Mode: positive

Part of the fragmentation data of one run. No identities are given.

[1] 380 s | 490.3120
89.0586 8
113.1368 2
133.0872 7
166.0914 2
177.1163 3
188.1064 4
205.0213 2
210.1175 9
221.1376 2
254.1370 2
344.0551 2
371.1771 2
395.2083 2
471.3258 2
479.3163 7
480.3257 2
487.3036 5
487.3648 11
487.8044 7
487.8568 2
488.3625 6
490.3110 100

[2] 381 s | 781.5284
777.5708 1
781.5281 100

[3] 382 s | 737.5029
737.5030 100

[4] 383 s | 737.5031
737.5021 100

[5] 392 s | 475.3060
373.2115 2
473.3442 100
475.3080 21

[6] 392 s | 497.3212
111.1160 7
137.0948 7
147.1006 8
166.0910 17
177.1129 7
180.1097 8
184.0814 8
221.1364 6
227.1347 7
245.8800 10
248.8970 6
276.1569 6
283.8883 8
327.1544 7
327.2064 9
352.2054 8
403.1990 9
413.2572 6
477.1933 7
489.6531 8
495.3967 8
497.3166 100

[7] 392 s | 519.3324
133.0837 2
188.0975 3
190.1357 2
201.9842 3
215.1410 2
232.1316 3
279.1499 3
312.0767 2
319.2234 3
321.2123 2
364.6840 3
395.2297 4
417.2451 3
425.7148 3
459.2481 2
463.7834 4
503.0630 3
516.3200 3
516.8160 3
516.9916 2
517.3712 100
519.3333 41

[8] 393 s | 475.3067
87.0435 2
132.0814 3
172.9172 2
177.1138 4
233.0697 2
260.1550 2
294.1963 3
301.0933 2
303.1191 2
319.2647 2
331.1935 3
358.2580 3
359.2094 2
369.1860 2
373.2165 2
391.1698 3
391.2004 2
472.2895 3
472.7952 7
473.0885 2
473.3469 100
475.3062 50

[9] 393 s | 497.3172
85.1002 5
97.0993 5
133.0881 14
177.1098 6
188.1029 8
227.1305 4
251.0839 4
288.9096 4
294.9323 4
319.1343 5
329.1700 5
359.1141 4
395.2181 4
402.1349 4
429.2738 4
441.0559 5
441.1273 6
471.0890 5
488.8229 4
494.8010 5
495.3067 8
497.3205 100

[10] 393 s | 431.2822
89.0594 4
93.0705 3
133.0889 5
153.0906 2
177.1090 5
217.0615 2
232.1297 3
271.2073 2
308.1216 3
319.1209 4
356.2237 2
421.6841 2
429.3193 100
431.2793 23

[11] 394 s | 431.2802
89.0576 4
107.0805 2
156.9954 4
161.1178 2
168.1042 3
169.9539 3
216.0318 2
257.0809 3
262.1139 3
281.0681 3
307.6770 3
349.2033 3
372.2336 3
398.1451 3
398.1859 3
411.2418 3
411.3601 3
412.3747 3
413.3335 2
428.2770 4
429.3191 100
431.2806 75

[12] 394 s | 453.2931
89.0585 20
133.0891 7
134.0876 6
135.1152 3
136.0581 4
191.1947 5
211.0946 4
221.1413 6
256.1248 6
257.1721 5
261.1391 5
331.2366 4
351.1904 5
362.2242 13
384.2610 4
397.2901 5
440.0754 4
450.2819 9
450.7988 9
451.2883 4
451.3615 8
453.2972 100

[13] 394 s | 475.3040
89.0622 4
132.0895 5
173.0961 5
199.1243 5
205.1612 5
213.0525 3
227.0948 3
251.0802 4
282.8975 4
291.0638 3
319.2580 5
329.1949 5
340.6810 5
367.3487 3
385.2258 3
415.3535 3
430.9876 5
442.7043 3
472.3432 6
472.8085 6
473.3465 100
475.3086 67

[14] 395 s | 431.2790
93.0728 4
113.0436 3
221.2246 3
241.1077 4
271.2314 6
281.1818 4
327.1321 3
329.6926 9
340.2173 3
340.7119 6
341.3011 3
355.2210 4
370.2249 6
372.2718 4
389.2421 4
400.1222 3
410.2328 3
428.7579 6
428.7857 8
429.2817 9
429.3221 56
431.2798 100

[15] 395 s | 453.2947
111.0715 6
125.0575 5
133.0853 9
177.1198 3
178.1146 5
191.1750 3
235.0531 5
253.0745 3
296.9207 3
326.1321 4
351.2067 5
357.2391 4
359.1772 5
359.2523 4
362.2449 7
390.2144 4
430.2260 6
437.2531 4
450.2747 5
450.7860 11
451.3031 4
453.2956 100

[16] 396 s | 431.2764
110.1054 5
133.0868 6
164.1543 6
193.1209 4
221.2332 6
227.0547 8
230.1613 4
231.2047 5
232.1339 6
234.0990 6
254.2016 5
329.1893 5
329.6971 6
333.1259 4
373.0805 5
402.7509 6
420.6570 5
425.0206 6
428.7932 4
429.2741 6
429.3168 57
431.2792 100

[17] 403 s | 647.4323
115.0374 6
154.9915 7
245.1419 7
253.0617 4
270.3157 8
294.1762 5
313.0902 5
419.2297 7
456.7359 6
460.2956 4
527.0386 7
622.0411 5
627.1519 5
643.3880 6
644.0129 9
644.4370 7
644.4941 4
644.9158 6
645.0137 8
645.3927 6
645.4490 12
647.4360 100

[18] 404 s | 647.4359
133.0868 9
146.1037 3
175.0981 3
177.0538 3
201.1550 5
270.3189 8
284.1016 4
295.1423 4
456.1508 4
457.3717 3
532.3155 4
537.0536 3
542.9321 5
559.3516 4
565.1323 7
577.2046 4
586.4346 4
644.0231 6
644.4993 7
645.0004 6
645.4185 6
647.4380 100

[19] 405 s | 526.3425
89.0579 21
99.1205 7
146.0928 8
173.0788 11
177.1078 10
188.1038 11
221.0352 7
230.9352 7
327.1994 12
328.2063 10
370.9465 8
390.9589 9
395.1321 8
397.0373 7
435.2762 9
477.0734 7
484.1645 8
490.4088 7
515.3434 8
523.3282 10
524.3749 22
526.3412 100

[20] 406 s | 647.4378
124.0807 5
270.3095 5
271.1271 6
276.1018 6
281.0742 5
296.1385 6
322.1068 5
341.2222 5
352.2564 7
409.3488 7
412.2635 6
489.3417 6
500.6016 5
550.3430 5
555.3746 5
582.9333 5
643.9191 13
644.0140 5
644.4192 8
644.7959 7
645.3961 7
647.4373 100

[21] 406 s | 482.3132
87.0813 9
133.0855 12
145.0586 6
207.2154 6
249.1084 7
250.1651 7
259.1700 6
261.1433 6
283.1773 7
285.0477 5
315.0779 5
331.2254 5
381.6774 7
394.7022 7
416.0443 7
420.2305 6
437.2366 8
439.1737 6
443.1505 9
465.3769 15
479.2954 6
482.3155 100

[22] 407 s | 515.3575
80.0552 6
149.0969 4
165.0136 4
165.0712 7
181.0897 6
183.2219 5
185.0940 5
199.0946 5
212.1515 6
226.9600 6
251.0343 5
280.1581 6
368.2744 4
371.2520 4
382.1263 5
415.1879 4
427.0968 6
427.2480 5
473.2985 4
512.1345 8
513.3567 7
515.3580 100

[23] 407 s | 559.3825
124.1177 5
166.0928 4
177.1055 9
187.1274 4
203.0577 4
216.9699 4
232.1271 3
256.2416 4
257.1887 5
270.2977 6
311.1380 4
349.1813 4
413.2637 4
423.0785 6
505.7085 6
520.3077 5
535.3357 5
537.6715 5
541.3229 4
556.3539 10
557.4298 4
559.3849 100

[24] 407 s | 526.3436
89.0612 29
106.0513 9
153.0674 8
177.1105 11
189.0453 9
191.1759 9
199.1212 14
202.9977 8
211.0947 11
219.1154 9
222.1181 8
243.1589 13
303.1649 12
342.3048 10
358.7115 9
375.2175 8
416.7632 11
513.7938 9
524.3502 10
524.4838 10
524.6810 10
526.3430 100

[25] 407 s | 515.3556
81.0707 4
85.1006 4
127.1416 5
177.1116 5
228.1358 4
252.7150 6
289.1888 4
301.2172 4
305.1919 4
353.2091 4
378.1896 9
399.2776 4
405.2212 4
417.2253 4
452.2787 5
459.0338 4
474.1375 4
481.2561 6
486.2926 5
503.3462 7
513.2878 5
515.3583 100

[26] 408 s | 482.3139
83.0881 9
89.0596 9
113.1333 7
134.8931 7
155.1140 14
163.0258 7
207.0271 7
207.0920 9
221.0409 9
308.7236 9
311.2987 8
314.2776 8
317.9037 7
340.6981 9
367.2545 10
371.2278 8
457.2848 10
462.6918 9
466.3810 11
479.3154 18
480.0763 11
482.3122 100

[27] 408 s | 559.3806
119.0864 4
125.0909 4
147.1151 5
163.1150 5
191.0835 4
192.9843 5
209.0227 5
213.0844 8
261.1744 7
283.0356 4
283.0605 5
297.1769 4
309.2050 5
349.1531 5
391.2389 5
407.3076 5
527.9662 5
536.7908 4
555.8757 9
556.3533 9
557.3565 6
559.3842 100

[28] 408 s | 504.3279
89.0651 8
133.0746 11
177.1089 6
226.0397 6
270.3128 6
289.1645 8
313.2771 8
319.1813 13
329.2146 8
370.2185 9
374.2419 6
412.3889 7
416.2982 6
446.2325 7
465.3006 6
487.2982 7
492.2814 8
501.2790 8
501.3788 34
502.3430 14
502.3925 6
504.3295 100

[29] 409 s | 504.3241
89.0623 9
99.1186 11
133.0852 5
159.0941 5
177.1033 5
188.0993 6
199.1281 9
239.1508 6
254.1391 7
308.2122 5
312.2267 6
357.1913 5
382.2062 5
426.3395 5
462.0491 6
480.7584 7
501.3175 11
501.3711 12
501.8383 5
502.2144 6
502.3834 23
504.3288 100

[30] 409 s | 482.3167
87.0441 5
89.0619 5
113.1269 5
133.0851 11
139.0889 5
161.0458 5
166.0882 5
207.0521 5
224.0680 6
225.0452 5
266.8398 5
283.0289 6
283.1735 9
287.0511 5
297.0815 5
299.0388 4
359.0888 4
373.2184 6
439.2503 6
479.7334 4
479.8073 9
482.3140 100

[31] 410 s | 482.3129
87.0394 3
89.0602 7
122.0601 3
133.0861 9
143.9681 4
197.0440 3
229.1574 3
235.1262 4
239.1735 3
248.1337 3
271.2186 3
297.0858 3
305.1541 3
309.1884 3
355.0872 4
365.1964 3
373.2129 9
384.2141 3
402.2557 4
408.3072 3
465.3771 9
482.3122 100

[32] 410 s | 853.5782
142.9430 4
165.0107 3
193.0492 4
300.9367 3
331.0096 4
363.0303 4
403.2891 6
414.3429 4
447.9319 3
469.0190 3
493.3320 4
495.0569 3
539.1957 4
547.0215 3
697.4073 3
723.3931 4
759.1183 4
779.0403 3
821.4757 4
840.5125 3
851.6215 3
853.5880 100

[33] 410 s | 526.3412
85.1030 15
89.0592 19
175.0977 7
191.1087 6
199.1209 7
222.1400 7
246.1577 7
275.1038 5
281.2111 6
320.1888 8
339.2997 6
371.8822 6
377.0858 8
417.2548 8
423.2921 6
479.8048 6
489.3400 9
505.2836 9
509.3983 5
510.2518 8
524.0814 6
526.3387 100

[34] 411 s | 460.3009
87.0995 3
89.0622 7
131.1042 3
133.0863 7
154.9543 3
159.0955 3
166.0868 3
167.0533 3
221.1372 4
223.0633 5
225.0390 5
237.1526 3
332.1902 3
338.9873 3
347.1781 4
371.2304 3
393.2111 3
424.2203 3
457.3521 5
458.2880 4
458.3602 3
460.3013 100

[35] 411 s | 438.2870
89.0585 4
111.0856 6
125.1331 7
133.0873 9
173.1356 4
185.0059 4
199.1244 7
211.1137 3
218.0822 4
219.0483 4
221.1001 4
223.0909 4
265.1550 4
270.3095 5
281.2556 5
418.2466 4
435.2837 7
436.1249 4
438.2916 100

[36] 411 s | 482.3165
85.0992 5
133.0872 8
137.0553 3
169.0591 4
177.1082 5
188.1057 4
222.9501 4
223.0795 4
229.0832 3
233.0647 3
303.2302 4
371.1077 3
382.7172 3
387.2189 3
398.0714 4
425.2858 3
472.2418 4
479.3040 11
479.8084 8
480.3139 4
480.8048 4
482.3119 100

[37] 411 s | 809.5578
230.0898 2
242.9773 2
245.0302 3
301.1399 2
342.3700 3
353.0792 2
367.2454 2
419.0822 2
441.0692 2
441.3474 2
508.3052 2
532.3038 2
608.2191 2
755.4461 2
761.4308 2
795.5610 2
805.4717 3
805.5408 4
806.4745 2
807.5015 6
807.5394 5
809.5632 100

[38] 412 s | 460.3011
97.0574 2
111.0382 3
150.0824 3
188.1049 4
223.0656 3
224.0691 2
232.1370 3
255.1532 2
267.0031 3
279.2019 3
283.2603 3
285.2831 2
297.0859 2
351.2033 4
385.2892 3
411.2604 3
421.2874 3
457.3108 5
457.3563 9
458.3170 3
458.3537 9
460.3013 100

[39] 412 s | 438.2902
80.9485 8
85.1007 6
89.0607 11
119.0808 5
133.0849 6
145.1038 6
177.1086 10
186.0640 7
207.0573 7
261.2614 5
307.0750 4
315.2902 6
373.2574 5
377.3040 5
382.1515 4
398.2733 5
415.2547 4
416.1858 5
417.6596 7
420.3153 5
427.7861 7
438.2870 100

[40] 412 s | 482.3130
89.0595 15
122.1138 8
137.0932 4
146.0931 5
177.1126 11
183.0294 4
200.1391 4
210.1140 4
241.2534 4
283.1840 6
285.2476 4
287.2476 6
298.1700 5
329.2947 10
340.1839 4
353.1966 5
358.2076 4
364.2831 7
403.2469 4
479.2979 6
479.8011 6
482.3134 100

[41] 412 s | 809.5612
90.9780 2
133.0808 2
189.1725 1
233.1700 1
243.9676 2
275.1952 3
290.1803 2
294.1461 1
304.8521 2
413.2100 1
464.1740 1
501.2707 1
616.0743 2
622.9058 2
632.4403 1
681.2324 2
687.5052 2
698.4979 2
713.3188 1
799.3497 2
807.5317 2
809.5615 100

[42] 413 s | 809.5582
134.0873 2
153.1285 1
177.1113 2
213.1138 1
247.0935 2
270.3125 2
323.1237 2
363.8572 1
393.2038 2
439.0630 1
468.8167 2
471.0230 1
479.2971 2
490.0988 2
602.0234 1
674.9050 2
721.5098 2
805.5225 2
806.4862 2
807.3712 1
807.5421 2
809.5604 100

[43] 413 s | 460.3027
147.1161 6
166.0833 5
173.1087 4
205.9637 5
225.0407 4
231.1286 4
243.0759 4
284.9172 4
297.8842 4
303.3177 5
345.1281 4
351.1200 5
353.2009 4
362.2241 3
404.0282 3
427.3518 3
441.3258 4
443.3529 4
457.2971 8
457.3529 8
458.3575 7
460.2993 100

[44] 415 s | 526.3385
85.1019 3
89.0594 12
102.0718 4
117.0877 3
122.9869 3
155.0959 3
199.1225 5
201.1274 3
221.1313 3
239.0441 3
262.1376 3
267.1379 3
268.2148 3
269.0897 3
305.1573 3
317.1658 3
441.2262 4
498.3298 3
509.1537 3
515.3574 6
515.8492 3
526.3419 100

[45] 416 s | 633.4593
145.0451 3
153.1250 3
216.1355 2
221.1399 3
254.1369 2
261.2004 2
283.2543 8
313.2750 3
316.6915 3
321.1687 2
371.2160 2
379.1960 2
395.0040 2
483.3199 2
504.3111 2
551.3314 3
607.3683 3
612.3928 2
626.7800 3
630.5002 3
631.4517 6
633.4509 100

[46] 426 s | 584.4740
85.0999 13
87.0568 7
89.0594 40
133.0835 33
175.0845 7
177.1134 30
179.1131 7
197.2245 11
273.2762 8
309.2883 8
329.2986 13
372.2461 10
427.9497 8
523.4088 11
563.3406 9
567.4522 90
568.4474 40
569.4526 21
581.9114 13
582.2499 7
582.3855 10
584.4781 100

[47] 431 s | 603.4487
81.0725 6
107.0778 3
111.1166 3
217.1076 4
223.1349 6
308.7372 3
338.8879 3
399.1891 4
453.3460 3
475.7580 4
545.3896 5
565.3640 3
569.8618 3
574.2247 3
586.4084 3
599.0331 3
601.3932 5
601.4235 8
603.4449 100

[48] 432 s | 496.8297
113.1322 12
121.0982 10
133.0885 20
145.1013 13
161.1293 10
191.1707 13
206.1336 15
209.1246 17
221.0861 15
241.0572 13
271.2650 12
285.2789 12
311.0988 9
313.2795 12
329.2995 13
368.2212 12
400.2613 20
401.1932 11
437.3358 12
468.3008 16
479.3855 29
496.8255 100

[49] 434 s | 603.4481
117.0922 2
134.9694 2
149.1321 3
188.1026 2
233.1662 3
297.1336 4
305.1575 3
384.3251 2
389.7216 4
411.3535 2
471.3008 2
565.3444 3
574.7961 2
583.3373 2
600.4169 2
600.4404 2
601.0189 4
601.4367 9
603.4438 100

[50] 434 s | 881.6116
125.0564 6
271.2599 6
283.2625 5
319.2070 4
401.2059 5
426.8812 5
456.3210 5
485.0765 5
515.9405 6
543.3926 5
595.3372 7
599.4222 6
647.3237 4
738.4877 5
770.2872 7
823.5574 8
837.9694 5
844.3881 6
877.5466 5
877.6419 6
881.6205 100

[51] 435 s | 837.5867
135.0132 7
139.0350 6
143.1035 6
227.1190 6
245.1380 6
341.3110 8
367.3079 8
409.0524 9
437.0191 6
451.3108 9
479.3343 10
491.0204 7
494.3359 7
539.0267 6
647.4883 6
732.3542 6
753.4539 8
779.5234 6
780.5470 6
833.5649 9
835.5713 11
837.5896 100

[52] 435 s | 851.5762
89.0617 8
114.1384 9
173.0105 5
178.0629 7
183.0906 6
219.0609 5
243.0326 7
275.0746 5
275.1108 5
341.0280 6
481.2560 5
495.2422 5
538.7138 8
573.2538 5
621.7516 5
677.4598 7
772.3923 5
792.2703 5
848.5640 5
849.3834 5
849.5577 6
851.5682 100

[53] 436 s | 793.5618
109.0626 8
163.1484 7
166.0580 8
179.0876 6
183.0219 7
184.0703 14
185.0769 9
227.1335 6
280.8753 8
297.1922 7
297.2825 7
301.1187 6
317.1197 7
415.9864 6
423.2956 6
525.0576 6
601.0613 6
605.5377 10
677.4606 8
775.2929 6
790.5767 8
793.5651 100

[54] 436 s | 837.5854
133.9702 6
158.0827 7
171.1007 6
262.9439 6
277.1984 5
284.2052 6
285.0948 8
380.1402 10
407.2193 6
437.2545 6
488.1995 7
602.7871 6
617.2471 6
651.0146 6
705.4911 5
719.1865 7
751.0790 8
789.1882 6
833.5919 8
833.6479 5
835.5217 11
837.5927 100

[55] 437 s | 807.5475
165.0737 3
208.0069 4
211.1082 5
235.0957 3
269.1385 6
282.1241 3
287.1493 4
401.0440 4
403.3614 3
415.2764 4
481.3186 3
525.3401 4
557.3100 4
589.0040 5
752.4698 3
753.4501 4
793.6241 3
804.5427 7
805.1209 3
805.3564 4
805.4694 3
807.5484 100

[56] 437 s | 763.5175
99.1142 4
162.0937 4
177.1245 5
283.0241 5
283.0596 5
321.2385 4
360.8748 5
459.9766 5
476.0522 4
491.3366 3
507.2783 3
548.3840 5
563.3782 3
589.3594 4
721.1230 5
737.8124 4
759.5027 3
760.5365 3
761.4563 6
761.5561 4
761.9925 3
763.5258 100

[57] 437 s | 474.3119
117.0886 6
147.0801 8
165.0627 14
221.1416 11
278.2776 7
293.1432 6
313.2747 8
314.2781 8
315.2320 8
324.2009 5
393.2143 10
413.2628 6
422.2603 9
453.2614 11
455.3265 6
459.3697 8
471.3648 45
472.3708 35
472.5407 6
474.3167 100

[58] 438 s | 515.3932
117.0927 6
149.1319 5
177.1033 3
184.0768 4
196.0782 3
214.1799 5
275.1776 3
281.0464 3
315.9333 3
348.1746 2
375.2249 5
385.0037 3
467.0069 3
486.1979 3
512.3361 4
512.4344 3
515.3898 100

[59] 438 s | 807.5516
125.0034 5
151.1105 5
175.0638 7
184.0686 8
207.9527 6
243.0001 6
257.0713 6
338.9507 6
409.3909 8
494.2014 5
505.2286 6
564.1693 5
647.0124 5
703.4307 5
713.9362 8
740.3208 8
798.6087 5
803.5807 7
804.0596 6
804.4933 6
805.5876 8
807.5497 100

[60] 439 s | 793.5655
109.0976 7
151.0328 7
160.9775 5
172.0591 6
183.0939 4
210.1508 5
220.0650 6
256.8713 6
265.1546 5
423.8638 6
459.2321 7
495.4427 7
538.5084 5
547.6919 5
604.5388 9
607.3422 5
784.1600 5
790.4567 5
791.5080 7
791.5559 16
791.9311 5
793.5684 100

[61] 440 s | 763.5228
133.0852 5
143.9172 7
144.0748 6
163.1141 6
243.1473 5
283.0091 9
299.1799 4
311.3026 4
379.1790 5
383.2814 5
396.1193 6
507.2780 5
529.3505 5
647.4254 8
704.3595 4
759.5619 6
760.4680 5
760.9954 6
761.4800 6
761.5270 6
761.8003 6
763.5215 100

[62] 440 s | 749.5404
184.0631 4
220.9515 5
228.1394 5
251.0960 5
311.2999 6
370.9030 4
376.9062 4
415.3127 4
448.2744 4
452.9666 4
461.1992 5
510.9801 6
524.2206 4
569.0774 4
693.4310 4
708.3240 5
709.1693 4
733.4146 4
745.9994 7
746.5648 8
747.4984 5
749.5333 100

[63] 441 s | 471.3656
89.0597 8
95.0728 4
127.1089 3
135.0360 5
143.0705 4
177.1119 3
191.0269 6
221.1368 3
339.2682 5
381.2863 4
385.8929 3
400.7866 3
412.4533 4
427.6837 3
450.9592 2
453.3570 5
455.3158 3
469.3508 3
471.3641 100
